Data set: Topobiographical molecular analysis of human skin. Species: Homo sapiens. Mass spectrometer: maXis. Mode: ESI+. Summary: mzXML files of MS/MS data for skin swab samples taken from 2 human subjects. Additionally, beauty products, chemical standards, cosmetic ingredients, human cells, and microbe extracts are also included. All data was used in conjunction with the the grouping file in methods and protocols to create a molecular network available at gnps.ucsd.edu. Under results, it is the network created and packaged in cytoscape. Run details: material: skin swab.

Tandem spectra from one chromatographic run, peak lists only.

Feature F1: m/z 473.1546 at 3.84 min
1. 105.035[5%]
2. 106.883[6%]
3. 110.973[6%]
4. 117.005[7%]
5. 121.065[6%]
6. 160.991[33%]
7. 179.002[23%]
8. 180.015[6%]
9. 197.010[26%]
10. 198.016[10%]
11. 215.022[15%]
12. 216.025[5%]
13. 233.056[7%]
14. 245.082[5%]
15. 256.049[6%]
16. 269.074[5%]
17. 279.055[29%]
18. 280.062[7%]
19. 295.152[6%]
20. 297.065[100%]
21. 298.068[11%]
22. 299.065[5%]
23. 311.073[5%]
24. 315.084[6%]
25. 329.109[6%]
26. 331.099[7%]
27. 427.148[5%]
28. 429.131[8%]
29. 445.145[5%]

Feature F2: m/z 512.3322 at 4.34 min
1. 141.024[8%]
2. 183.068[29%]
3. 184.076[8%]
4. 186.115[10%]
5. 201.079[31%]
6. 202.089[10%]
7. 204.945[8%]
8. 217.085[5%]
9. 219.090[31%]
10. 221.167[10%]
11. 237.101[38%]
12. 238.105[10%]
13. 305.898[8%]
14. 327.178[20%]
15. 327.229[8%]
16. 328.182[8%]
17. 339.051[10%]
18. 345.195[21%]
19. 346.191[18%]
20. 357.053[9%]
21. 363.204[100%]
22. 364.203[18%]
23. 365.187[6%]
24. 365.212[16%]
25. 367.173[9%]
26. 378.211[8%]
27. 381.214[25%]
28. 388.250[12%]
29. 448.109[9%]
30. 472.574[9%]
31. 489.314[20%]
32. 491.289[8%]
33. 493.334[7%]
34. 510.196[8%]

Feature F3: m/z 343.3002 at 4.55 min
1. 163.073[12%]
2. 173.097[4%]
3. 240.233[100%]
4. 241.235[29%]
5. 242.237[5%]
6. 343.297[5%]

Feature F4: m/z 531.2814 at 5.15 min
1. 104.064[7%]
2. 107.087[11%]
3. 111.044[6%]
4. 116.083[8%]
5. 117.074[6%]
6. 119.085[100%]
7. 120.089[19%]
8. 129.021[7%]
9. 133.064[18%]
10. 143.086[6%]
11. 145.100[6%]
12. 156.094[7%]
13. 157.053[7%]
14. 157.102[7%]
15. 171.111[7%]
16. 173.109[6%]
17. 187.113[10%]
18. 207.108[6%]
19. 217.123[7%]
20. 235.110[7%]
21. 235.148[9%]
22. 243.146[7%]
23. 261.113[6%]
24. 263.125[12%]
25. 264.130[8%]
26. 300.101[7%]
27. 307.117[13%]
28. 367.150[7%]
29. 380.045[6%]
30. 383.102[6%]
31. 397.193[22%]
32. 398.050[6%]
33. 411.177[17%]
34. 427.691[7%]
35. 434.178[6%]
36. 477.058[6%]

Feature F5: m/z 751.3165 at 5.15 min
1. 91.055[6%]
2. 119.083[6%]
3. 206.950[6%]
4. 217.082[7%]
5. 221.069[6%]
6. 249.035[6%]
7. 303.120[6%]
8. 327.944[6%]
9. 337.106[10%]
10. 338.114[6%]
11. 362.074[6%]
12. 408.195[8%]
13. 416.211[8%]
14. 417.218[6%]
15. 432.242[5%]
16. 437.193[100%]
17. 438.197[23%]
18. 439.197[4%]
19. 440.190[5%]
20. 541.193[6%]
21. 638.201[7%]

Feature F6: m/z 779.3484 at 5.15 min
1. 363.206[8%]
2. 365.140[7%]
3. 371.337[12%]
4. 437.193[100%]
5. 438.200[30%]
6. 438.275[7%]
7. 439.212[5%]
8. 439.362[5%]
9. 567.162[8%]
10. 600.327[7%]

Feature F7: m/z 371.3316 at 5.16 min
1. 223.054[3%]
2. 254.096[4%]
3. 268.263[100%]
4. 269.266[16%]
5. 333.193[4%]

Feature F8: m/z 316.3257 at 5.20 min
1. 105.036[4%]
2. 149.059[11%]
3. 150.067[5%]
4. 165.929[4%]
5. 179.008[4%]
6. 216.950[4%]
7. 247.247[4%]
8. 260.051[4%]
9. 267.142[5%]
10. 275.097[6%]
11. 280.248[4%]
12. 314.128[4%]
13. 316.322[100%]

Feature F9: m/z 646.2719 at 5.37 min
1. 105.033[7%]
2. 149.060[47%]
3. 150.064[6%]
4. 315.123[14%]
5. 332.151[4%]
6. 337.105[100%]

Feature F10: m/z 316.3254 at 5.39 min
1. 105.034[16%]
2. 149.059[45%]
3. 150.062[5%]
4. 171.955[3%]
5. 296.289[2%]
6. 298.302[2%]
7. 301.184[2%]
8. 316.322[100%]

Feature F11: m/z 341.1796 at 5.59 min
1. 91.059[5%]
2. 92.052[4%]
3. 105.037[4%]
4. 105.070[8%]
5. 107.050[7%]
6. 115.058[4%]
7. 117.069[4%]
8. 120.089[4%]
9. 121.098[5%]
10. 129.070[6%]
11. 130.078[5%]
12. 131.050[4%]
13. 133.064[27%]
14. 134.068[4%]
15. 135.082[14%]
16. 136.087[4%]
17. 144.055[5%]
18. 145.064[8%]
19. 156.104[5%]
20. 161.097[7%]
21. 163.078[17%]
22. 173.096[18%]
23. 174.096[6%]
24. 185.991[4%]
25. 191.107[100%]
26. 192.111[14%]
27. 208.079[4%]
28. 209.075[4%]
29. 210.100[5%]
30. 222.096[5%]
31. 223.113[4%]
32. 258.863[4%]
33. 271.970[4%]
34. 299.071[5%]
35. 325.143[18%]
36. 326.144[9%]

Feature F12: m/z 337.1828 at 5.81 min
1. 107.052[100%]
2. 110.977[96%]
3. 216.950[96%]
4. 290.213[77%]
5. 308.903[81%]
6. 322.213[77%]
7. 335.183[77%]

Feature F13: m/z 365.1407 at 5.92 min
1. 99.055[17%]
2. 100.071[3%]
3. 131.106[6%]
4. 140.100[3%]
5. 151.093[3%]
6. 160.131[3%]
7. 171.117[3%]
8. 185.113[3%]
9. 259.115[4%]
10. 263.893[3%]
11. 289.222[4%]
12. 291.224[4%]
13. 293.287[3%]
14. 308.155[3%]
15. 326.046[3%]
16. 333.222[3%]
17. 349.183[3%]
18. 365.137[100%]

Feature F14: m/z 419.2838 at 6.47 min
1. 163.068[50%]
2. 191.013[50%]
3. 334.888[66%]
4. 337.103[55%]
5. 337.183[45%]
6. 351.198[50%]
7. 360.193[53%]
8. 370.025[58%]
9. 381.196[39%]
10. 399.859[50%]
11. 417.198[100%]

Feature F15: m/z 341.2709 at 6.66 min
1. 105.031[15%]
2. 109.098[8%]
3. 137.039[8%]
4. 160.116[8%]
5. 163.075[22%]
6. 244.877[8%]
7. 254.092[5%]
8. 265.157[7%]
9. 290.898[9%]
10. 341.266[100%]

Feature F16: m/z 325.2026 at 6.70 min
1. 140.079[4%]
2. 153.125[4%]
3. 164.004[5%]
4. 165.129[4%]
5. 184.071[5%]
6. 190.920[4%]
7. 193.193[4%]
8. 224.946[4%]
9. 226.009[5%]
10. 233.196[4%]
11. 267.269[4%]
12. 269.138[8%]
13. 270.133[7%]
14. 285.279[17%]
15. 286.286[4%]
16. 293.903[4%]
17. 301.671[4%]
18. 301.861[7%]
19. 303.288[3%]
20. 305.735[4%]
21. 308.211[4%]
22. 322.738[5%]
23. 325.199[100%]

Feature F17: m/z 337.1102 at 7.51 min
1. 107.966[79%]
2. 148.969[68%]
3. 181.919[82%]
4. 223.134[79%]
5. 251.069[71%]
6. 263.131[71%]
7. 264.128[86%]
8. 290.010[68%]
9. 299.881[68%]
10. 309.903[100%]

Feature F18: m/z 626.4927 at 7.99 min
1. 133.084[5%]
2. 161.116[4%]
3. 206.110[4%]
4. 248.881[5%]
5. 283.161[5%]
6. 299.297[5%]
7. 343.322[5%]
8. 346.793[6%]
9. 371.116[4%]
10. 371.232[4%]
11. 372.234[4%]
12. 381.218[6%]
13. 389.248[4%]
14. 416.723[4%]
15. 445.721[4%]
16. 449.402[4%]
17. 529.762[4%]
18. 536.574[5%]
19. 563.797[6%]
20. 581.462[11%]
21. 582.461[7%]
22. 609.456[8%]
23. 609.491[5%]
24. 623.634[4%]
25. 624.419[5%]
26. 624.951[5%]
27. 626.486[100%]

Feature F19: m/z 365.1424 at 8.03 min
1. 121.024[7%]
2. 129.988[7%]
3. 142.041[6%]
4. 149.020[6%]
5. 155.087[9%]
6. 243.094[6%]
7. 244.109[7%]
8. 299.891[7%]
9. 347.186[7%]
10. 347.310[7%]
11. 363.180[6%]
12. 365.138[100%]

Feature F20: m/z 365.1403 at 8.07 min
1. 91.065[9%]
2. 234.154[10%]
3. 347.321[5%]
4. 365.135[100%]

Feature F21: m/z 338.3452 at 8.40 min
1. 97.063[13%]
2. 97.102[16%]
3. 107.968[13%]
4. 109.098[13%]
5. 135.003[13%]
6. 142.121[13%]
7. 163.905[12%]
8. 170.158[12%]
9. 198.182[21%]
10. 199.098[16%]
11. 199.194[13%]
12. 205.201[12%]
13. 221.223[14%]
14. 240.223[12%]
15. 265.255[13%]
16. 296.301[15%]
17. 303.308[24%]
18. 305.217[12%]
19. 321.318[14%]
20. 322.318[23%]
21. 338.340[100%]

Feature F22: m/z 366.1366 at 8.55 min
1. 133.102[21%]
2. 151.093[21%]
3. 184.891[21%]
4. 197.972[20%]
5. 284.806[25%]
6. 298.028[20%]
7. 364.216[21%]
8. 366.141[100%]

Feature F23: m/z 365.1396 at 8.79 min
1. 107.089[5%]
2. 107.971[6%]
3. 145.098[4%]
4. 164.075[6%]
5. 192.944[8%]
6. 231.972[4%]
7. 322.756[6%]
8. 323.167[5%]
9. 365.136[100%]

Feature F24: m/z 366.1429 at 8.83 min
1. 151.093[31%]
2. 161.133[22%]
3. 233.115[27%]
4. 243.101[36%]
5. 271.147[23%]
6. 366.139[100%]

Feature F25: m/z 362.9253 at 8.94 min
1. 106.036[36%]
2. 107.968[33%]
3. 129.989[33%]
4. 158.961[43%]
5. 163.077[74%]
6. 164.076[36%]
7. 192.944[100%]
8. 276.900[36%]
9. 293.873[38%]
10. 318.275[40%]
11. 321.122[33%]
12. 348.272[33%]
13. 361.322[24%]

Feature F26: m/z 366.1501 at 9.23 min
1. 133.086[85%]
2. 163.142[100%]
3. 215.176[81%]
4. 221.075[85%]
5. 241.256[73%]
6. 245.228[77%]
7. 312.161[73%]
8. 319.283[81%]
9. 324.064[73%]

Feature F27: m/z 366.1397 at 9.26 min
1. 105.035[26%]
2. 214.966[31%]
3. 243.100[26%]
4. 366.138[100%]

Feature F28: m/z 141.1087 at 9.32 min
1. 100.109[17%]
2. 112.087[100%]
3. 113.090[18%]
4. 116.972[17%]
5. 139.123[14%]

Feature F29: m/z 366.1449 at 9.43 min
1. 145.021[50%]
2. 151.088[50%]
3. 151.107[58%]
4. 194.227[61%]
5. 214.873[50%]
6. 229.854[58%]
7. 237.145[50%]
8. 243.097[100%]
9. 247.150[55%]
10. 264.190[66%]
11. 285.276[55%]
12. 320.937[55%]
13. 324.336[58%]

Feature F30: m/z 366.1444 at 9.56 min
1. 174.115[95%]
2. 179.095[100%]
3. 243.094[90%]

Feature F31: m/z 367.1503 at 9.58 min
1. 149.133[5%]
2. 243.099[4%]
3. 297.205[5%]
4. 322.245[5%]
5. 365.137[100%]
6. 365.234[4%]

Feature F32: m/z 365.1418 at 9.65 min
1. 127.144[3%]
2. 129.987[3%]
3. 149.023[3%]
4. 151.099[4%]
5. 165.085[3%]
6. 230.077[3%]
7. 244.103[3%]
8. 294.937[3%]
9. 300.877[3%]
10. 347.315[5%]
11. 365.137[100%]

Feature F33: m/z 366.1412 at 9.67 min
1. 123.939[24%]
2. 184.997[27%]
3. 243.097[17%]
4. 286.288[25%]
5. 363.165[26%]
6. 366.139[100%]
